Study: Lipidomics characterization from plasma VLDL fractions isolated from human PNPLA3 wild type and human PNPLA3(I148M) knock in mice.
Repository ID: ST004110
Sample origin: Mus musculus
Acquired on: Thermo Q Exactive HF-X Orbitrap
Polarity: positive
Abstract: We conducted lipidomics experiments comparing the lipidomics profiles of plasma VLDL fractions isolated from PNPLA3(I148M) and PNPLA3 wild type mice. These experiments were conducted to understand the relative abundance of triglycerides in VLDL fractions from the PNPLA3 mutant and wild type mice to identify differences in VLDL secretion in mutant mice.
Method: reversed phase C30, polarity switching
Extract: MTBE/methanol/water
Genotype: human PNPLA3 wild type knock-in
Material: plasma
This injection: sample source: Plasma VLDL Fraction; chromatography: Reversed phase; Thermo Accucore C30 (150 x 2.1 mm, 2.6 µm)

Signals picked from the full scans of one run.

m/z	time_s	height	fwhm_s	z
550.875	3	5.5e6	4	-
701.619	3	5.3e6	3	1
226.012	3	4.5e6	4	-
573.901	3	4.2e6	4	-
554.870	3	3.9e6	4	-
245.124	3	3.5e6	4	1
217.130	3	3.3e6	4	1
526.432	3	3.2e6	4	1
231.109	3	3.0e6	4	1
482.405	3	2.9e6	4	1
203.114	3	2.9e6	4	1
570.458	3	2.5e6	4	1
614.484	3	2.1e6	4	1
438.379	3	2.1e6	4	1
443.334	3	2.0e6	3	-
352.321	3	2.0e6	3	-
681.651	3	1.8e6	3	-
228.007	3	1.8e6	4	-
359.947	3	1.7e6	4	-
371.277	3	1.7e6	3	-
487.361	3	1.7e6	3	-
242.035	3	1.7e6	4	-
201.135	3	1.6e6	4	1
658.510	3	1.6e6	4	1
415.303	3	1.6e6	3	-
512.416	3	1.6e6	4	1
379.014	3	1.5e6	4	-
468.390	3	1.4e6	4	-
540.447	3	1.4e6	4	1
556.442	3	1.4e6	4	1
410.348	3	1.4e6	4	1
225.135	3	1.3e6	4	-
600.469	3	1.2e6	4	1
208.039	3	1.2e6	4	-
336.326	3	1.2e6	3	-
496.421	3	1.1e6	4	1
282.279	3	1.1e6	4	-
317.936	3	1.1e6	4	-
584.473	3	1.1e6	4	1
227.070	3	1.0e6	4	-
354.337	3	1.0e6	3	-
454.374	3	1.0e6	4	1
424.363	3	1.0e6	4	1
702.537	3	1.0e6	4	-
429.319	3	9.9e5	4	-
644.495	3	9.9e5	4	1
211.119	3	9.6e5	4	-
399.308	3	9.4e5	4	-
628.500	3	9.4e5	4	1
223.988	3	8.5e5	4	-
452.395	3	8.4e5	4	-
305.157	3	8.1e5	4	-
213.135	3	8.0e5	4	-
253.166	3	8.0e5	4	-
672.526	3	7.7e5	4	1
224.012	3	7.6e5	3	-
223.155	3	7.4e5	4	-
261.131	3	7.3e5	4	-
327.250	3	7.2e5	4	-
688.521	3	7.1e5	4	1
349.295	3	7.0e5	4	-
261.066	4	8.8e5	3	-
242.035	14	9.3e5	5	-
242.035	39	7.2e5	4	-
202.180	60	1.8e6	5	1
217.105	61	1.0e7	6	1
261.131	61	2.5e6	5	1
327.250	61	9.8e5	12	1
256.175	61	8.3e5	13	1
244.133	61	7.4e5	6	-
239.149	62	1.4e6	14	1
215.125	65	3.6e6	11	1
209.201	65	9.6e5	8	1
233.078	67	1.1e6	13	1
257.136	68	3.9e6	9	1
273.167	68	3.4e6	9	1
229.141	68	2.9e6	9	1
315.178	70	1.4e6	10	1
235.154	70	7.2e5	10	-
269.136	70	6.8e5	10	1
251.185	71	1.4e6	10	1
299.110	72	1.6e7	10	1
254.136	72	1.8e6	10	1
261.110	73	5.3e6	12	1
277.128	73	3.0e6	10	1
207.159	73	2.3e6	11	1
294.154	73	2.3e6	10	1
322.186	73	1.5e6	10	1
224.186	73	1.4e6	10	1
310.222	73	9.5e5	11	1
293.196	73	8.0e5	10	1
247.154	73	7.0e5	9	1
228.196	75	1.4e6	13	1
250.178	75	6.7e5	12	-
207.170	76	1.0e6	12	1
242.035	77	1.3e6	4	-
226.012	77	7.9e5	5	-
261.066	77	7.9e5	4	-
230.190	80	7.3e5	8	1
299.183	82	1.1e6	11	1
225.196	84	2.4e6	7	1
249.206	84	7.9e5	7	1
244.206	84	1.8e7	5	1
337.104	84	5.7e6	9	1
315.122	84	7.0e5	10	1
332.149	85	1.4e6	10	1
214.253	92	8.4e5	9	1
403.389	97	1.1e6	9	1
304.300	98	8.0e5	13	1
306.264	99	2.2e6	8	1
429.405	105	9.7e5	13	1
365.136	107	6.9e6	10	1
360.180	107	2.6e6	10	1
343.154	107	1.7e6	11	1
388.212	107	1.2e6	10	1
310.180	111	7.3e5	10	1
267.172	113	4.3e6	9	1
455.421	115	7.2e5	12	-
399.251	119	8.0e5	11	1
279.159	122	2.1e6	9	1
431.421	126	1.4e7	9	1
332.331	135	1.2e6	14	1
353.936	135	7.1e5	213	-
457.436	137	1.2e7	15	1
425.214	140	1.4e6	11	1
403.233	140	1.3e6	11	1
387.394	144	1.0e6	11	-
544.340	146	8.7e5	12	1
520.340	151	2.3e6	10	1
413.410	152	9.2e5	30	1
330.337	167	1.2e6	8	1
356.352	180	9.8e5	8	1
459.452	184	1.0e7	10	1
415.426	189	7.1e5	10	1
496.340	192	1.3e7	10	1
464.358	202	1.8e6	12	1
529.400	203	3.4e7	10	1
528.393	203	2.1e6	10	-
522.356	205	2.0e6	11	1
487.352	212	1.8e6	9	1
544.421	212	9.5e5	9	1
500.395	216	1.5e6	8	1
684.445	218	6.7e5	10	1
456.368	219	1.8e6	9	1
654.332	220	8.4e5	12	1
412.342	222	1.1e6	9	1
636.424	231	1.7e6	18	1
358.368	249	9.8e5	7	1
284.295	258	1.0e6	181	-
524.371	272	1.1e6	10	1
584.474	288	7.2e5	200	-
354.300	294	7.5e5	10	1
496.421	297	7.7e5	188	1
524.371	297	9.7e6	10	1
382.441	320	1.7e6	83	1
284.295	388	3.8e6	8	1
540.447	398	8.3e5	197	-
391.284	411	4.1e6	8	1
413.266	411	2.7e6	8	1
454.293	411	6.9e5	8	1
393.298	418	1.5e6	6	1
371.315	418	8.7e5	6	1
701.620	438	1.6e7	46	1
723.601	438	7.1e6	46	1
699.604	438	9.9e5	106	1
721.586	438	7.5e5	44	1
718.647	443	8.8e5	42	-
789.683	444	1.1e6	44	-
703.631	444	5.3e6	106	-
681.651	446	6.2e6	43	1
704.635	447	2.0e6	42	1
338.342	451	1.6e6	134	-
312.326	460	1.8e6	6	1
312.326	498	8.6e5	7	1
679.575	615	1.4e6	39	1
657.593	616	2.5e6	38	1
801.599	633	8.9e5	10	1
701.563	639	1.4e6	10	1
801.599	659	9.4e5	10	1
780.555	661	9.5e5	11	1
830.570	661	9.3e5	12	1
756.554	675	3.0e6	18	1
689.559	677	8.0e5	10	1
494.566	680	1.9e6	8	1
806.570	683	2.5e6	11	1
780.554	693	1.7e6	11	1
782.570	698	3.4e6	11	1
756.554	718	2.2e6	11	-
744.554	718	8.0e5	11	1
757.558	721	9.4e5	11	1
686.628	725	1.3e7	30	-
702.652	725	4.2e6	28	1
687.635	730	7.2e6	25	1
705.583	731	1.7e6	13	-
743.678	733	1.0e6	15	1
770.690	733	9.2e5	17	1
769.692	733	6.9e5	11	-
707.607	734	2.0e7	23	1
773.688	734	4.7e6	26	1
745.696	734	9.5e5	23	1
859.762	734	9.3e5	16	1
729.662	736	2.9e6	19	1
806.570	737	9.2e7	12	1
685.625	737	2.7e7	29	-
703.576	737	1.5e7	13	1
665.656	737	8.2e6	24	1
828.552	737	3.6e6	10	1
667.614	737	1.6e6	28	1
201.638	737	8.8e5	12	-
376.395	738	7.1e6	7	1
832.586	739	1.5e7	9	1
760.629	740	4.2e6	7	1
225.096	741	2.9e6	14	1
738.648	742	1.3e8	9	1
737.642	742	5.6e6	8	-
211.116	742	1.3e6	21	-
269.065	744	6.8e5	12	-
759.588	745	3.4e7	7	1
570.548	745	2.5e7	7	1
369.352	745	1.0e7	9	1
742.561	745	6.5e6	7	1
267.106	745	6.3e6	14	1
239.111	745	6.2e6	14	-
253.091	745	6.1e6	14	1
764.544	745	3.2e6	7	1
569.541	745	1.7e6	7	-
830.626	745	1.4e6	6	1
745.657	745	1.1e6	18	1
521.505	745	6.8e5	198	-
610.184	746	8.3e5	8	1
732.554	747	3.4e6	12	1
764.522	750	2.7e6	7	1
679.576	756	7.1e5	49	1
782.570	757	1.3e8	10	1
723.602	757	8.9e6	50	1
804.552	757	3.8e6	8	1
721.586	758	7.1e5	27	1
808.586	763	1.7e7	11	1
769.561	770	7.5e5	6	2
758.570	771	2.4e8	10	1
780.552	771	9.5e6	8	1
789.683	771	1.4e6	12	-
745.657	773	1.3e6	11	1
751.518	774	5.5e6	17	1
837.591	774	9.6e5	15	1
747.523	775	1.6e6	13	1
707.492	775	1.3e6	14	1
784.585	776	1.7e7	12	1
680.481	776	7.1e6	20	1
723.514	776	1.8e6	19	1
740.523	776	8.7e5	8	1
522.597	777	5.4e6	7	1
682.487	778	9.3e5	18	-
663.454	779	8.8e6	19	1
685.436	779	3.6e6	20	1
801.495	780	7.0e5	20	1
726.463	783	9.7e5	20	-
217.105	786	8.3e5	366	-
820.587	786	8.1e5	11	1
789.683	793	1.3e6	11	-
753.614	793	2.8e8	10	1
775.595	793	1.1e7	10	1
751.599	793	6.8e5	10	-
752.608	794	1.9e7	10	-
764.603	794	1.3e6	7	2
904.591	795	2.6e6	7	1
753.533	795	1.9e6	11	1
776.098	795	8.3e5	8	-
627.534	795	8.2e5	9	1
774.591	795	7.4e5	9	-
790.688	795	6.8e5	12	1
784.585	798	1.3e7	12	1
745.658	798	9.8e5	14	1
792.591	799	1.0e6	10	1
746.569	799	9.1e5	13	1
729.660	799	7.8e5	14	-
748.528	800	1.1e6	9	1
810.600	801	1.4e6	16	-
811.605	804	7.3e5	13	1
766.575	805	8.0e5	11	1
796.586	812	1.8e6	11	1
711.567	813	4.0e6	8	1
684.204	821	3.9e6	7	1
772.586	826	2.3e6	11	1
768.591	826	1.5e6	11	1
794.606	826	1.2e6	12	1
735.637	831	1.1e6	17	1
714.659	831	6.8e5	16	-
713.656	835	1.3e6	16	-
834.602	841	2.1e7	11	1
731.607	843	1.6e6	10	1
734.570	845	7.3e6	11	1
782.568	850	1.9e6	12	1
760.586	852	6.8e7	12	1
792.554	858	8.8e5	8	1
227.070	861	7.3e5	462	-
810.601	864	6.2e7	11	1
832.583	865	1.7e6	11	1
1005.857	871	1.7e7	12	1
1021.831	871	1.0e6	12	1
1068.942	871	7.5e5	12	-
983.876	872	2.8e7	9	1
1071.939	872	2.4e6	10	1
1000.902	872	2.4e6	9	1
1027.913	872	1.3e6	11	1
1042.928	872	8.0e5	13	1
550.629	874	7.1e6	8	1
985.885	875	1.1e7	11	1
963.907	876	6.0e6	9	1
786.602	879	7.3e7	12	1
808.583	879	2.1e6	10	1
768.555	882	1.6e6	7	1
758.222	902	4.2e6	7	1
812.617	906	5.8e6	12	1
746.607	917	7.4e5	18	1
225.171	922	4.2e6	495	-
778.576	925	7.1e5	8	1
800.617	933	1.4e6	12	1
636.557	938	7.3e5	6	1
785.654	942	1.3e6	12	1
762.601	950	1.5e6	12	1
759.638	951	8.3e5	10	1
788.617	954	8.4e6	11	1
811.670	957	3.1e6	10	1
605.584	958	1.6e6	6	1
610.540	958	1.2e6	6	1
785.654	971	9.3e5	12	1
832.241	972	3.5e6	7	1
799.670	985	8.3e5	11	1
906.260	1020	3.0e6	6	1
813.685	1022	1.2e7	10	1
691.612	1028	3.1e6	8	1
686.657	1029	2.9e6	7	1
649.661	1029	9.8e5	7	1
757.693	1029	9.2e5	8	1
671.642	1029	9.1e5	8	1
669.630	1030	1.6e6	8	1
369.352	1032	1.0e6	11	1
787.669	1037	6.7e6	9	1
981.280	1058	2.2e6	6	1
980.279	1058	2.1e6	6	-
939.850	1061	7.3e5	7	1
961.831	1062	8.6e5	7	1
801.685	1073	1.8e6	11	1
967.881	1079	3.3e6	7	1
989.863	1079	3.1e6	7	1
947.912	1079	1.1e6	7	1
648.629	1081	6.7e5	6	1
1054.298	1089	1.9e6	5	1
815.701	1104	3.0e6	11	1
989.863	1110	5.0e6	8	1
967.881	1111	5.3e6	7	1
947.912	1111	1.2e6	7	1
984.906	1111	1.1e6	6	1
1128.317	1115	1.6e6	6	1
209.176	1121	1.3e6	753	-
327.250	1141	2.4e6	370	-
650.645	1148	9.7e5	6	1
940.740	1149	1.4e6	6	1
990.756	1150	8.4e5	5	1
721.586	1150	8.2e5	184	-
355.282	1155	8.2e5	366	-
343.173	1156	1.8e6	415	-
812.656	1158	1.1e6	6	1
817.611	1158	7.2e5	6	1
966.756	1163	4.3e6	5	1
971.711	1163	1.0e6	5	1
916.740	1163	9.2e5	12	1
1016.771	1165	8.1e5	5	1
408.309	1175	1.1e6	298	-
942.755	1177	9.7e6	6	1
992.771	1177	6.0e6	6	1
947.711	1177	2.3e6	6	1
1013.792	1177	7.8e5	6	1
997.726	1177	1.4e6	6	1
866.724	1177	7.1e5	12	1
1039.809	1189	1.3e6	6	1
968.771	1190	1.5e7	5	1
973.727	1190	2.9e6	5	1
868.740	1194	2.2e6	8	1
873.695	1194	7.0e5	9	1
892.740	1195	1.5e6	9	1
923.711	1195	1.4e6	13	1
918.756	1196	6.1e6	13	1
942.755	1198	7.7e5	8	1
271.151	1199	2.2e6	474	-
900.714	1199	8.1e5	15	1
944.771	1201	3.0e7	5	1
949.726	1201	5.2e6	6	1
1015.808	1201	2.7e6	5	1
250.178	1202	8.4e5	271	-
894.755	1207	5.7e6	8	1
899.711	1207	1.3e6	14	-
999.743	1207	8.1e5	5	1
994.787	1208	4.7e6	6	1
868.740	1208	3.4e6	7	1
873.695	1208	8.7e5	7	1
842.724	1209	8.5e5	7	1
968.771	1210	3.5e6	5	1
918.755	1210	2.4e6	7	1
